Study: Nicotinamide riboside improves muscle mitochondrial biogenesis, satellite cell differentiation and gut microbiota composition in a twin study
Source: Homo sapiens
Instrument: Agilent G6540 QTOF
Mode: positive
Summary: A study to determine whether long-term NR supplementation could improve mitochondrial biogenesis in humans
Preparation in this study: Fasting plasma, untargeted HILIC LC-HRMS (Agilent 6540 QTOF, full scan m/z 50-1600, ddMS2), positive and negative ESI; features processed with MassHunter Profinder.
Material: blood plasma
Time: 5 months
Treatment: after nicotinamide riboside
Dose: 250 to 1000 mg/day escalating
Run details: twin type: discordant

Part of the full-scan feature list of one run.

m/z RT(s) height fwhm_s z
105.954 279 1.0e3 30 -
251.184 279 6.7e2 4 -
272.232 279 5.8e2 12 -
311.312 279 3.9e2 5 -
80.947 280 1.1e3 4 -
378.326 280 4.1e2 4 -
413.265 280 1.0e3 4 -
360.324 280 7.3e2 3 -
243.286 280 7.1e2 9 -
333.296 280 3.9e2 9 -
341.266 281 5.5e2 12 -
1043.801 282 9.9e2 12 -
1485.212 282 6.8e2 7 -
429.319 282 6.4e2 9 -
840.836 282 5.2e2 4 -
941.320 282 4.8e2 10 -
1316.746 282 3.9e2 7 -
1588.698 282 3.8e2 7 -
1179.771 282 1.0e3 10 -
839.339 282 4.4e2 7 -
443.334 283 1.3e3 7 -
399.308 283 1.2e3 9 -
501.373 283 5.1e2 4 -
150.077 283 3.8e2 2 -
304.102 284 2.0e3 4 -
473.344 284 5.8e2 6 -
531.385 284 5.7e2 5 -
736.854 284 5.4e2 8 -
907.326 284 4.4e2 9 -
65.019 284 1.3e3 9 -
1213.271 284 5.8e2 9 -
1009.312 284 5.3e2 4 -
132.003 285 2.2e3 6 -
804.842 285 8.3e2 9 -
487.359 285 7.7e2 10 -
1519.714 285 7.2e2 8 -
385.291 285 6.0e2 5 -
65.606 285 4.6e2 7 -
1553.200 285 5.2e2 7 -
359.122 285 5.0e2 9 -
251.135 285 4.1e2 2 -
273.167 285 4.0e2 6 -
1213.761 285 3.8e2 9 -
1076.790 286 1.4e3 9 -
907.826 286 8.9e2 9 -
1484.716 286 7.8e2 9 1
54.924 286 5.5e2 7 -
1281.250 286 4.8e2 7 -
976.813 286 4.2e2 7 -
1417.235 286 4.0e2 8 -
517.367 286 3.7e2 6 -
140.068 287 1.9e3 13 -
872.830 287 1.3e3 8 -
1348.737 287 1.3e3 9 1
1280.753 287 1.1e3 9 1
1043.306 287 7.0e2 5 -
1111.284 287 6.1e2 9 2
1417.221 287 5.8e2 4 -
1586.694 287 2.1e3 9 1
1144.780 287 1.4e3 9 1
1416.726 287 1.0e3 9 -
1552.695 287 9.7e2 9 -
1519.211 287 6.4e2 8 -
457.348 287 6.3e2 10 -
1349.237 287 5.5e2 5 -
1587.198 287 5.3e2 9 2
430.159 287 4.5e2 5 -
1451.229 287 4.3e2 3 2
444.339 287 4.1e2 9 -
173.079 288 2.1e3 20 -
1008.805 288 1.4e3 9 -
217.105 288 1.3e3 9 -
1212.767 288 1.3e3 9 -
975.815 288 1.3e3 10 -
940.817 288 1.2e3 9 -
1179.275 288 6.9e2 9 -
1383.235 288 5.8e2 9 -
227.157 288 4.7e2 3 -
908.833 288 4.4e2 9 -
1384.733 288 4.3e2 9 -
1044.799 288 3.8e2 10 -
355.282 288 9.7e2 10 -
180.049 288 6.2e2 5 -
222.113 288 5.8e2 4 -
369.299 288 5.4e2 9 -
541.448 288 3.8e2 5 -
413.319 289 5.4e2 4 -
1173.741 289 4.8e2 4 -
1288.743 289 4.7e2 6 -
935.795 289 4.0e2 5 -
1131.774 289 3.8e2 4 -
587.550 289 3.8e2 8 -
125.032 290 5.2e2 18 -
1152.777 290 5.1e2 6 -
215.126 290 4.8e2 7 -
1424.724 290 4.5e2 4 -
1071.769 290 4.2e2 3 -
103.956 290 1.7e3 13 -
608.877 290 1.2e3 11 -
468.392 290 1.0e3 9 -
